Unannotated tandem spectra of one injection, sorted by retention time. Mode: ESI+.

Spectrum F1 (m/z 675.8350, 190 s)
* 667.312 (1235)
* 666.807 (1694)
* 646.337 (1843)
* 645.335 (10000)
* 593.223 (1598)
* 575.294 (1452)
* 575.215 (1151)
* 574.297 (3838)
* 446.154 (3874)
* 445.250 (3107)
* 428.142 (1883)
* 274.102 (2918)
* 187.070 (1219)
* 145.060 (1452)

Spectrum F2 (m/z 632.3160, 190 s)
* 623.299 (2782)
* 619.273 (3975)
* 601.264 (1770)
* 575.292 (3831)
* 574.296 (10000)
* 506.185 (5298)
* 488.182 (1988)
* 478.187 (1867)
* 446.258 (2830)
* 445.251 (8035)
* 359.119 (8205)
* 320.124 (1578)
* 187.071 (5576)
* 159.075 (7746)

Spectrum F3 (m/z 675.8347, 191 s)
* 667.318 (1225)
* 666.807 (1920)
* 646.337 (3879)
* 645.330 (10000)
* 593.224 (2217)
* 575.300 (2299)
* 574.293 (3632)
* 447.153 (1339)
* 446.154 (4663)
* 445.250 (4528)
* 428.139 (1703)
* 331.123 (1697)
* 274.104 (3373)
* 145.060 (1751)

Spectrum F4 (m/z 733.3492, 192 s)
* 724.825 (2009)
* 724.325 (2959)
* 708.247 (2941)
* 646.335 (3890)
* 645.330 (10000)
* 632.804 (1931)
* 632.302 (2913)
* 574.295 (5355)
* 561.179 (2748)
* 445.252 (5995)
* 389.130 (5202)
* 260.088 (1838)
* 242.076 (2289)
* 187.071 (2569)

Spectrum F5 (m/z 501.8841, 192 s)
* 496.203 (1890)
* 472.221 (1876)
* 463.863 (6679)
* 463.531 (7851)
* 446.257 (1930)
* 445.252 (10000)
* 416.142 (2837)
* 388.225 (1725)
* 300.064 (4726)
* 242.079 (1842)
* 175.118 (3080)
* 175.071 (3026)
* 120.080 (3133)
* 86.097 (2144)

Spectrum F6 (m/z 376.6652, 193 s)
* 331.206 (3318)
* 275.190 (1100)
* 274.187 (3354)
* 264.073 (4644)
* 175.118 (10000)
* 158.092 (2469)
* 129.101 (4255)
* 121.083 (1204)
* 120.081 (6777)
* 102.054 (3440)
* 88.040 (1508)
* 86.095 (2262)
* 84.044 (5044)
* 72.080 (4585)

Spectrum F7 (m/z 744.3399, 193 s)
* 735.323 (3727)
* 733.327 (4225)
* 686.809 (4658)
* 644.006 (4225)
* 637.745 (3851)
* 600.142 (4534)
* 527.508 (4782)
* 527.180 (4534)
* 502.543 (6335)
* 502.207 (4970)
* 501.872 (10000)
* 445.258 (4225)
* 418.191 (4847)
* 187.068 (5156)

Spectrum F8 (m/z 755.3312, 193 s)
* 753.796 (983)
* 753.307 (4785)
* 753.072 (679)
* 752.804 (10000)
* 752.314 (8208)
* 745.298 (634)
* 744.812 (569)
* 708.148 (523)
* 644.007 (597)

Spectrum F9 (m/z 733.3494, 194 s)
* 724.828 (2130)
* 708.240 (2320)
* 646.332 (4107)
* 645.332 (10000)
* 632.806 (1750)
* 632.302 (2357)
* 574.293 (6069)
* 561.177 (1769)
* 445.251 (5830)
* 389.130 (4377)
* 361.137 (1908)
* 242.076 (2324)
* 203.065 (1949)
* 187.070 (2228)

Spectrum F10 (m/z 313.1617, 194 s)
* 121.085 (1065)
* 120.080 (10000)
* 103.052 (1084)

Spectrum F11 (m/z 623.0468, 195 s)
* 559.018 (564)
* 558.017 (2643)
* 541.011 (1285)
* 540.006 (10000)
* 477.991 (3234)
* 475.992 (1477)
* 457.982 (502)
* 455.988 (1515)
* 415.971 (1138)
* 413.977 (1280)
* 393.970 (1457)
* 351.959 (844)
* 331.954 (1151)
* 289.944 (670)

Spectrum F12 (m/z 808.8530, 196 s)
* 799.819 (2598)
* 760.348 (10000)
* 759.838 (9108)
* 758.425 (5403)
* 713.182 (2657)
* 645.331 (8509)
* 644.017 (3374)
* 574.301 (3285)
* 540.138 (3762)
* 445.258 (4331)
* 442.158 (3732)
* 354.069 (4450)
* 313.114 (3313)
* 175.118 (2567)

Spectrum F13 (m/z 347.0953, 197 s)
* 252.062 (412)
* 251.057 (2878)
* 223.058 (1508)
* 222.055 (10000)
* 212.069 (479)
* 195.066 (534)
* 194.060 (839)

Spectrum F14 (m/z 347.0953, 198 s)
* 251.057 (2869)
* 223.059 (1700)
* 222.055 (10000)
* 212.070 (498)
* 195.067 (507)
* 194.059 (646)

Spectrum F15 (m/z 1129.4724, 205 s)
* 1112.421 (3382)
* 1040.406 (5025)
* 1023.373 (3140)
* 954.350 (6138)
* 953.615 (2755)
* 953.372 (4978)
* 936.328 (5895)
* 807.300 (4251)
* 806.301 (10000)
* 790.280 (3335)
* 789.281 (3431)
* 657.286 (3285)
* 602.198 (7491)

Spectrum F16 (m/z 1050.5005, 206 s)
* 1032.464 (2678)
* 933.397 (2335)
* 876.378 (2758)
* 819.349 (2342)
* 763.340 (2582)
* 762.333 (10000)
* 744.320 (2927)
* 633.286 (6451)
* 615.278 (2326)
* 602.303 (2559)
* 562.252 (2687)
* 544.233 (3165)
* 489.230 (7454)
* 418.195 (4143)

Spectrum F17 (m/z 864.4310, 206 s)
* 847.406 (2709)
* 747.334 (3048)
* 690.308 (3287)
* 633.293 (4510)
* 577.267 (3061)
* 576.268 (6917)
* 548.266 (2304)
* 490.234 (2921)
* 489.230 (7042)
* 447.226 (7696)
* 418.195 (9966)
* 377.186 (2343)
* 376.190 (10000)
* 263.103 (3665)

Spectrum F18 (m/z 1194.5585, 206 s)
* 1176.526 (4529)
* 1020.412 (6764)
* 963.416 (5234)
* 907.377 (3411)
* 906.389 (10000)
* 779.356 (5467)
* 777.337 (6998)
* 749.376 (4470)
* 706.301 (9058)
* 602.315 (8645)
* 593.222 (3470)
* 489.229 (6055)

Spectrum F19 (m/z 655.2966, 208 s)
* 602.311 (2048)
* 561.184 (1650)
* 489.233 (6812)
* 418.194 (3655)
* 289.150 (9092)
* 271.142 (1749)
* 244.092 (1461)
* 242.075 (2228)
* 232.129 (3445)
* 203.066 (1880)
* 175.107 (10000)
* 175.071 (2313)
* 129.102 (1954)
* 118.086 (4995)

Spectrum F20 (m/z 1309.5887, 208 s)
* 1292.576 (3365)
* 1291.538 (2976)
* 1192.499 (3512)
* 1135.449 (3121)
* 1079.422 (3025)
* 1022.413 (2976)
* 1021.412 (7999)
* 921.427 (2878)
* 893.377 (4534)
* 892.367 (10000)
* 821.340 (5364)
* 749.386 (6194)
* 603.325 (3170)
* 489.227 (5074)

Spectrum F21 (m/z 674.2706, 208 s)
* 666.258 (2572)
* 665.748 (3428)
* 625.228 (3321)
* 624.715 (4752)
* 617.238 (5641)
* 616.739 (10000)
* 578.725 (2286)
* 573.733 (2036)
* 489.238 (2286)
* 480.187 (2215)

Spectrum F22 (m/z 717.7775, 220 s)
* 710.765 (3250)
* 709.755 (3986)
* 709.250 (5956)
* 708.754 (2960)
* 683.240 (3609)
* 682.741 (7315)
* 682.241 (10000)
* 629.724 (2049)
* 527.179 (1848)
* 470.168 (2137)
* 469.667 (2496)
* 324.156 (1735)
* 177.087 (2042)
* 120.080 (2883)

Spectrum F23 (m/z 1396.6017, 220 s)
* 1379.550 (1309)
* 1308.517 (1360)
* 1307.524 (2370)
* 1222.489 (1783)
* 1221.490 (4122)
* 1220.485 (5646)
* 1075.424 (1755)
* 1074.420 (4550)
* 1073.417 (10000)
* 926.345 (2584)
* 870.327 (1312)
* 869.325 (3257)
* 740.288 (1685)
* 657.289 (2917)

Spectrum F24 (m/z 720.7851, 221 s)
* 719.261 (1489)
* 718.762 (3831)
* 718.260 (8662)
* 717.761 (10000)
* 682.243 (431)

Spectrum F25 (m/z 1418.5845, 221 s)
* 1417.036 (2694)
* 1416.553 (10000)
* 1416.040 (4911)
* 1415.548 (4131)
* 1398.564 (2522)
* 1397.606 (5433)
* 1396.580 (5304)
* 1221.497 (3957)
* 1074.415 (4044)
* 869.335 (4131)

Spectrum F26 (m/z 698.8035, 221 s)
* 612.248 (516)
* 611.252 (906)
* 497.198 (1230)
* 382.173 (787)
* 337.151 (504)
* 325.159 (486)
* 324.154 (3601)
* 268.128 (571)
* 240.133 (839)
* 235.107 (1667)
* 178.089 (686)
* 177.086 (10000)
* 121.081 (635)
* 120.080 (5806)

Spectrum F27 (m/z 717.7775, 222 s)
* 709.749 (7889)
* 709.245 (7964)
* 684.241 (3508)
* 682.736 (6145)
* 682.237 (7985)
* 673.230 (6642)
* 629.724 (3557)
* 585.197 (6693)
* 584.690 (9678)
* 527.672 (5099)
* 527.176 (10000)
* 469.665 (5648)
* 324.157 (4777)
* 120.079 (4106)

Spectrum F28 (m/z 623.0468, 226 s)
* 558.019 (2926)
* 541.012 (1121)
* 540.005 (10000)
* 477.989 (3880)
* 475.990 (1530)
* 457.984 (738)
* 455.988 (1326)
* 415.972 (1519)
* 413.981 (1233)
* 393.969 (1426)
* 351.960 (464)
* 331.954 (978)
* 289.945 (614)

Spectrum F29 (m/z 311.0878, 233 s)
* 245.102 (681)
* 218.022 (559)
* 173.058 (1323)
* 157.078 (578)
* 156.076 (10000)
* 156.011 (2546)
* 155.068 (514)
* 154.061 (1409)
* 141.053 (1041)
* 127.050 (544)
* 109.046 (470)
* 108.044 (7056)
* 93.054 (466)
* 92.049 (4353)

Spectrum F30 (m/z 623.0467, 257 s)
* 559.026 (607)
* 558.015 (2924)
* 541.007 (1249)
* 540.006 (10000)
* 477.990 (3578)
* 475.997 (2075)
* 457.988 (587)
* 455.987 (2034)
* 415.973 (1229)
* 413.977 (1010)
* 393.970 (1460)
* 351.962 (569)
* 331.953 (761)

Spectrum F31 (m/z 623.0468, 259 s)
* 558.019 (3569)
* 541.008 (1638)
* 540.005 (10000)
* 478.984 (456)
* 477.990 (3087)
* 475.993 (1994)
* 455.990 (1346)
* 415.973 (1023)
* 413.977 (1330)
* 393.972 (1765)
* 351.960 (678)
* 331.953 (976)
* 289.943 (477)
* 125.989 (537)

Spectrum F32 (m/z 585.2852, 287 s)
* 570.244 (630)
* 569.247 (2249)
* 568.246 (4653)
* 550.236 (745)
* 490.209 (624)
* 301.152 (1768)
* 300.141 (2283)
* 299.140 (10000)
* 288.142 (701)
* 287.136 (3064)
* 286.128 (2335)
* 285.122 (6777)
* 282.113 (1780)
* 267.115 (1001)

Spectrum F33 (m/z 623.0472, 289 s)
* 558.017 (3636)
* 541.007 (1445)
* 540.006 (10000)
* 478.979 (553)
* 477.990 (3987)
* 475.994 (2268)
* 457.985 (570)
* 455.988 (1607)
* 415.971 (1781)
* 413.971 (856)
* 393.971 (1948)
* 373.966 (561)
* 331.952 (645)
* 289.943 (513)

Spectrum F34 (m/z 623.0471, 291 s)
* 558.016 (2722)
* 541.009 (1054)
* 540.006 (10000)
* 478.990 (555)
* 477.990 (3275)
* 475.994 (2089)
* 457.979 (637)
* 455.985 (1685)
* 415.972 (1041)
* 413.976 (1108)
* 393.972 (1789)
* 351.960 (651)
* 331.952 (747)
* 287.946 (614)

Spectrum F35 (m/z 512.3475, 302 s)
* 494.325 (416)
* 338.289 (402)
* 186.079 (707)
* 185.078 (596)
* 184.073 (10000)
* 104.107 (3342)
* 86.095 (458)

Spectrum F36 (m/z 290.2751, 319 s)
* 243.251 (3010)
* 242.247 (10000)
* 196.932 (515)
* 178.894 (419)
* 118.086 (2817)
* 88.075 (6709)
* 70.064 (426)

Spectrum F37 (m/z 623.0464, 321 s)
* 558.018 (3628)
* 541.007 (1072)
* 540.006 (10000)
* 477.991 (4161)
* 475.993 (2443)
* 457.985 (641)
* 455.988 (2037)
* 415.973 (1470)
* 413.976 (1200)
* 393.970 (1896)
* 351.961 (741)
* 331.953 (915)
* 289.943 (696)
* 125.991 (572)

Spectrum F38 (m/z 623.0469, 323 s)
* 558.018 (3628)
* 541.005 (1522)
* 540.005 (10000)
* 478.988 (801)
* 477.987 (3524)
* 475.995 (2115)
* 457.985 (512)
* 455.986 (1561)
* 415.971 (1440)
* 413.980 (1017)
* 393.970 (1637)
* 331.953 (810)
* 289.944 (554)

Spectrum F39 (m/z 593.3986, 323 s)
* 593.395 (3303)
* 585.334 (502)
* 444.132 (527)
* 180.929 (535)
* 180.102 (10000)

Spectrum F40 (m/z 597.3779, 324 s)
* 594.387 (1460)
* 458.843 (435)
* 421.295 (840)
* 181.106 (1467)
* 180.102 (10000)

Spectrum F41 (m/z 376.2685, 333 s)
* 303.189 (2539)
* 302.184 (8574)
* 294.201 (1204)
* 293.186 (3544)
* 292.202 (10000)
* 276.177 (1087)
* 275.175 (5456)
* 219.115 (1940)
* 218.126 (4182)
* 210.128 (1610)
* 209.128 (5244)
* 208.143 (2842)
* 126.055 (1458)
* 125.073 (1617)

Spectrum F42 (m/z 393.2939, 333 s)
* 377.260 (3157)
* 376.260 (10000)
* 343.213 (452)
* 303.191 (772)
* 302.188 (1523)
* 293.183 (1877)
* 292.199 (1315)
* 275.180 (1411)
* 209.127 (1224)

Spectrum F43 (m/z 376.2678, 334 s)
* 303.189 (2271)
* 302.186 (10000)
* 294.189 (856)
* 293.185 (4172)
* 292.201 (9811)
* 276.179 (934)
* 275.175 (4738)
* 219.126 (866)
* 218.129 (3889)
* 210.129 (776)
* 209.128 (7538)
* 208.144 (3976)
* 126.055 (1440)
* 125.070 (1878)

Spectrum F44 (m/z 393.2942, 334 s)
* 377.262 (2487)
* 376.258 (10000)
* 309.955 (529)
* 302.185 (3115)
* 293.182 (808)
* 292.202 (2064)
* 276.182 (583)
* 275.174 (772)
* 219.112 (539)
* 218.131 (906)
* 186.925 (602)
* 58.961 (521)

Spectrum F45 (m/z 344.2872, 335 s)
* 276.053 (1311)
* 275.048 (8774)
* 243.020 (493)
* 217.035 (480)
* 215.022 (493)
* 183.173 (456)
* 145.036 (511)
* 144.102 (961)
* 95.083 (456)
* 86.030 (1065)
* 85.029 (10000)
* 83.088 (529)

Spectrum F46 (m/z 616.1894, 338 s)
* 614.182 (2815)
* 558.018 (3762)
* 557.165 (4290)
* 540.006 (10000)
* 519.023 (1710)
* 477.990 (3420)
* 475.997 (1710)
* 455.989 (2815)
* 413.981 (3052)
* 393.962 (2448)
* 332.934 (1605)

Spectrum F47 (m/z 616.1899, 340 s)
* 558.018 (4344)
* 547.284 (1969)
* 540.014 (10000)
* 477.983 (6500)
* 475.998 (2438)
* 455.993 (3406)
* 416.017 (1812)
* 393.973 (3125)
* 349.964 (2063)
* 331.967 (2187)
* 289.946 (2624)

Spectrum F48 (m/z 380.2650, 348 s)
* 265.269 (1499)
* 264.268 (10000)
* 262.249 (489)
* 96.078 (1332)
* 95.087 (778)
* 83.071 (898)
* 82.064 (2629)

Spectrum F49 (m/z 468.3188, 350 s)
* 450.292 (406)
* 184.074 (10000)
* 166.064 (479)
* 124.998 (1265)
* 104.107 (4790)
* 86.096 (1475)

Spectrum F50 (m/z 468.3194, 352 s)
* 285.242 (553)
* 185.075 (759)
* 184.073 (10000)
* 124.999 (1254)
* 104.106 (2625)
* 71.073 (566)

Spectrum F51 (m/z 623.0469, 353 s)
* 558.017 (3754)
* 541.007 (898)
* 540.005 (10000)
* 477.991 (4082)
* 475.997 (1369)
* 455.985 (1491)
* 415.973 (1223)
* 413.979 (1267)
* 393.969 (1800)
* 353.955 (529)
* 351.959 (668)
* 331.956 (725)
* 291.938 (646)
* 125.991 (500)

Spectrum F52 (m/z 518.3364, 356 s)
* 500.327 (429)
* 335.258 (572)
* 185.077 (588)
* 184.073 (10000)
* 124.997 (465)
* 104.107 (3142)
* 86.096 (886)

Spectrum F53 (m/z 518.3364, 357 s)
* 185.076 (690)
* 184.073 (10000)
* 125.000 (1632)
* 104.106 (3457)
* 86.096 (822)

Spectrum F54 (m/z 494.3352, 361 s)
* 311.256 (439)
* 185.075 (936)
* 184.072 (10000)
* 125.000 (1333)
* 104.107 (3540)
* 86.096 (668)

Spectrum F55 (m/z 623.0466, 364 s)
* 621.416 (2128)
* 558.014 (2904)
* 541.003 (1662)
* 540.005 (10000)
* 477.989 (3686)
* 475.990 (1635)
* 457.982 (810)
* 455.990 (1372)
* 415.969 (1037)
* 413.975 (918)
* 393.968 (2096)
* 361.274 (1072)
* 351.959 (830)
* 331.954 (827)

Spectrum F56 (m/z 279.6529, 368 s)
* 240.099 (5942)
* 198.968 (891)
* 185.079 (931)
* 184.073 (10000)
* 181.026 (2111)
* 180.957 (1302)
* 166.060 (1791)
* 162.946 (1580)
* 136.931 (1760)
* 124.999 (6675)
* 112.990 (3237)
* 104.107 (2136)
* 98.983 (1111)
* 86.096 (4648)

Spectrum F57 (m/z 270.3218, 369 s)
* 224.053 (1160)
* 192.957 (1600)
* 187.225 (1233)
* 186.222 (10000)
* 184.202 (1204)
* 154.942 (1806)
* 136.931 (1894)
* 102.126 (2702)

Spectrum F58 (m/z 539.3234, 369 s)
* 484.255 (1058)
* 483.249 (10000)
* 359.256 (525)
* 338.279 (801)
* 337.274 (3342)
* 240.099 (461)
* 184.073 (1125)
* 146.982 (4614)
* 104.107 (963)
* 86.096 (680)

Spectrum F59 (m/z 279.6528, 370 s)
* 240.098 (3792)
* 184.073 (10000)
* 181.024 (1860)
* 180.957 (1909)
* 166.062 (1864)
* 162.946 (3135)
* 139.031 (1254)
* 136.931 (1316)
* 124.999 (6270)
* 118.919 (1276)
* 112.991 (1550)
* 110.976 (1743)
* 104.107 (1748)
* 86.096 (2466)

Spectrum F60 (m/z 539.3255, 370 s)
* 484.251 (1412)
* 483.248 (7944)
* 359.257 (786)
* 338.278 (536)
* 337.273 (2101)
* 184.073 (10000)
* 146.982 (4526)
* 104.107 (706)
* 86.097 (586)

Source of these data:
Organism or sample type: Homo sapiens
Acquired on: maXis
Sample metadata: material: blood serum; clinical group: inflammatory bowel disease
Title: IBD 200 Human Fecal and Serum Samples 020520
